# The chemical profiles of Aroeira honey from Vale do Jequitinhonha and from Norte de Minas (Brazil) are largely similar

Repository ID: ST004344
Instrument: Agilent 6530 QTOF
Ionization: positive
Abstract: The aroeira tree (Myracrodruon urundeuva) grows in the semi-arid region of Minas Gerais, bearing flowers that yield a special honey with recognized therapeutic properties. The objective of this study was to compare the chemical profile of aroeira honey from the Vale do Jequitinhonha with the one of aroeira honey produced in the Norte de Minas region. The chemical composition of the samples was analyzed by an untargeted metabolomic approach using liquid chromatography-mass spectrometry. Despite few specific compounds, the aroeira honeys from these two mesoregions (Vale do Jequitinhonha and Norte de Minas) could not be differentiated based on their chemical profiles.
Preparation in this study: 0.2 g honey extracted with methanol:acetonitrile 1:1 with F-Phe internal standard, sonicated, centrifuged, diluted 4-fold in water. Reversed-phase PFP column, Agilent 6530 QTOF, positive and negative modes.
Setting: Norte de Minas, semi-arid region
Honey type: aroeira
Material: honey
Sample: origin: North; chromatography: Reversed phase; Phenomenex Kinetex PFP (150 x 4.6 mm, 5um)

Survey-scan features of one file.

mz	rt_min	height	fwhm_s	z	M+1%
154.975	4.39	1.0e3	4	-	-
120.954	4.40	2.0e3	65	-	-
289.088	4.40	1.2e3	13	-	-
126.969	4.42	1.3e3	36	-	-
219.048	4.44	2.0e3	30	-	-
339.130	4.45	1.2e3	14	-	-
316.991	4.45	9.9e2	4	-	-
279.162	4.45	1.3e3	2	-	-
122.097	4.46	2.0e3	7	-	-
125.927	4.46	1.0e3	4	-	-
152.904	4.47	2.0e3	54	-	-
109.943	4.47	2.0e3	6	-	-
132.102	4.49	1.6e3	12	-	-
134.940	4.49	1.1e3	3	-	-
124.039	4.50	1.3e3	8	-	-
142.123	4.50	2.3e3	6	-	-
142.906	4.50	1.5e3	26	-	-
149.060	4.51	1.5e3	8	-	-
407.117	4.51	1.3e3	10	-	-
255.268	4.51	1.2e3	4	-	-
303.147	4.51	1.1e3	4	-	-
146.062	4.51	1.0e3	3	-	-
127.007	4.52	1.7e3	5	-	-
157.009	4.52	1.4e3	4	-	-
216.121	4.53	1.3e3	9	-	-
265.023	4.54	1.9e3	8	-	-
158.995	4.54	1.2e3	9	-	-
324.154	4.55	1.5e3	9	-	-
441.296	4.56	1.2e3	20	-	-
229.155	4.56	3.7e3	66	-	-
204.056	4.56	1.4e3	3	-	-
199.094	4.57	1.0e3	10	-	-
127.072	4.58	1.2e3	19	-	-
140.985	4.58	1.0e3	14	-	-
243.942	4.58	1.0e3	17	-	-
204.059	4.60	1.1e3	5	-	-
115.039	4.61	1.5e3	17	-	-
241.027	4.61	1.1e3	6	-	-
240.943	4.62	2.4e3	58	-	-
193.930	4.62	1.2e3	13	-	-
160.133	4.63	2.3e3	6	-	-
382.148	4.65	1.0e3	7	-	-
138.964	4.66	2.6e3	56	-	-
119.036	4.66	1.6e3	7	-	-
140.957	4.67	1.8e3	22	-	-
232.133	4.68	2.5e3	43	-	-
124.964	4.68	1.0e3	11	-	-
109.944	4.69	2.1e3	3	-	-
279.163	4.69	2.0e3	6	-	-
419.317	4.69	1.2e3	20	-	-
125.928	4.70	1.1e3	4	-	-
279.159	4.71	1.5e3	19	-	-
167.031	4.71	1.0e3	6	-	-
161.062	4.72	1.7e3	17	-	-
276.192	4.72	1.2e3	6	-	-
142.905	4.73	1.2e3	5	-	-
144.102	4.74	1.3e3	13	-	-
216.123	4.74	1.2e3	15	-	-
277.148	4.75	4.1e3	13	-	-
111.043	4.75	1.4e3	5	-	-
114.949	4.76	1.1e3	3	-	-
219.048	4.77	1.8e3	39	-	-
298.131	4.77	1.0e3	6	-	-
248.150	4.79	1.4e3	17	-	-
141.003	4.79	1.3e3	8	-	-
280.117	4.79	1.1e3	7	-	-
419.313	4.79	1.0e3	3	-	-
158.995	4.79	9.9e2	7	-	-
230.140	4.80	2.7e3	35	-	-
237.088	4.83	1.7e3	9	-	-
109.944	4.84	2.8e3	4	-	-
125.928	4.84	1.3e3	3	-	-
118.919	4.85	4.1e3	174	-	-
121.030	4.85	2.4e3	9	-	-
122.097	4.85	2.1e3	4	-	-
127.073	4.85	1.2e3	37	-	-
134.894	4.86	1.6e3	42	-	-
188.129	4.87	2.6e3	11	-	-
324.155	4.88	1.7e3	8	-	-
129.054	4.88	1.2e3	5	-	-
280.119	4.88	1.2e3	15	-	-
273.187	4.88	1.0e3	5	-	-
120.954	4.89	2.3e3	27	-	-
204.057	4.89	1.1e3	12	-	-
308.114	4.90	1.7e3	18	-	-
366.116	4.90	1.4e3	13	-	-
265.023	4.91	1.8e3	17	-	-
435.146	4.91	9.8e2	6	-	-
126.967	4.92	1.1e3	18	-	-
132.102	4.93	2.5e3	9	-	-
282.136	4.94	2.1e3	10	-	-
236.152	4.94	1.2e3	7	-	-
244.943	4.94	1.9e3	74	-	-
107.050	4.94	1.8e3	9	-	-
142.909	4.94	1.0e3	7	-	-
441.302	4.94	9.8e2	10	-	-
134.942	4.95	1.1e3	13	-	-
216.124	4.96	2.5e3	12	-	-
435.150	4.97	1.1e3	6	-	-
114.948	4.97	1.0e3	7	-	-
437.164	4.98	1.4e3	8	-	-
143.034	4.99	3.2e3	21	-	-
126.949	4.99	1.4e3	31	-	-
300.146	4.99	1.3e3	17	-	-
329.086	4.99	2.6e3	11	-	-
109.065	4.99	1.8e3	10	-	-
122.024	4.99	1.5e3	5	-	-
103.055	4.99	1.3e3	8	-	-
110.010	5.00	1.6e3	9	-	-
236.149	5.00	1.2e3	16	-	-
220.030	5.00	1.1e3	6	-	-
124.047	5.01	3.8e3	8	-	-
118.065	5.01	1.7e3	7	-	-
141.959	5.01	1.4e3	38	-	-
316.996	5.01	1.2e3	21	-	-
148.048	5.01	1.2e3	8	-	-
204.061	5.01	1.1e3	7	-	-
274.098	5.03	2.8e3	15	-	-
135.046	5.03	1.0e3	4	-	-
122.967	5.04	2.1e3	3	-	-
441.302	5.04	1.0e3	8	-	-
232.153	5.04	9.9e2	4	-	-
122.097	5.04	3.5e3	4	-	-
121.029	5.04	3.4e3	4	-	-
315.157	5.04	2.1e3	4	-	-
329.174	5.04	2.1e3	5	-	-
109.945	5.04	1.9e3	3	-	-
255.268	5.04	1.5e3	7	-	-
579.292	5.04	1.3e3	2	-	-
105.034	5.04	1.2e3	7	-	-
297.241	5.05	2.6e3	5	-	-
109.102	5.05	1.1e3	8	-	-
174.126	5.06	1.2e3	4	-	-
166.052	5.06	1.2e3	4	-	-
124.897	5.06	1.0e3	17	-	-
282.134	5.07	2.0e3	20	-	-
194.117	5.07	1.2e3	15	-	-
167.036	5.07	1.0e3	6	-	-
161.062	5.08	1.8e3	20	-	-
140.987	5.08	1.2e3	11	-	-
250.088	5.08	1.1e3	6	-	-
114.950	5.09	1.6e3	10	-	-
241.028	5.09	1.1e3	9	-	-
149.061	5.10	1.7e3	5	-	-
258.134	5.11	2.4e3	21	-	-
111.045	5.11	1.3e3	34	-	-
353.304	5.11	1.2e3	8	-	-
339.128	5.11	1.1e3	19	-	-
174.991	5.12	1.6e3	29	-	-
116.931	5.12	1.5e3	29	-	-
276.195	5.13	1.4e3	5	-	-
157.010	5.14	1.3e3	13	-	-
295.161	5.14	1.2e3	36	-	-
126.969	5.15	1.1e3	17	-	-
337.080	5.15	1.4e3	7	-	-
265.025	5.16	1.7e3	38	-	-
300.142	5.16	1.0e3	5	-	-
140.958	5.17	1.5e3	24	-	-
441.802	5.17	1.2e3	32	-	-
506.188	5.19	1.5e3	7	1	31
254.995	5.19	1.1e3	9	-	-
382.146	5.19	1.1e3	15	-	-
128.073	5.19	9.9e2	7	-	-
112.956	5.20	1.9e3	10	-	-
152.903	5.20	1.9e3	14	-	-
142.087	5.21	1.5e3	7	-	-
188.093	5.21	3.4e3	6	-	-
122.097	5.21	2.8e3	4	-	-
109.944	5.21	2.4e3	2	-	-
122.967	5.21	1.7e3	8	-	-
167.034	5.21	1.4e3	7	-	-
125.927	5.22	1.3e3	3	-	-
223.062	5.22	1.0e3	3	-	-
161.096	5.22	1.0e3	5	-	-
121.029	5.23	2.5e3	14	-	-
303.148	5.23	1.2e3	7	-	-
175.919	5.23	1.1e3	11	-	-
232.134	5.24	2.3e3	20	-	-
297.240	5.24	1.7e3	4	-	-
300.147	5.24	1.1e3	7	-	-
174.991	5.25	1.5e3	52	-	-
150.092	5.25	1.5e3	5	-	-
194.117	5.25	1.4e3	5	-	-
282.136	5.25	1.1e3	9	-	-
329.082	5.26	1.2e3	5	-	-
393.298	5.27	2.7e3	54	1	28
134.893	5.27	1.6e3	30	-	-
145.051	5.27	1.1e3	7	-	-
130.067	5.27	1.1e3	6	-	-
219.050	5.28	1.1e3	4	-	-
361.107	5.28	1.0e3	11	-	-
392.287	5.30	1.2e3	8	-	-
180.976	5.30	1.1e3	5	-	-
199.059	5.31	1.2e3	6	-	-
308.110	5.31	1.7e3	7	-	-
353.305	5.31	1.2e3	28	-	-
126.951	5.31	1.2e3	7	-	-
219.047	5.33	1.4e3	10	-	-
102.945	5.33	1.1e3	4	-	-
140.959	5.34	1.4e3	5	-	-
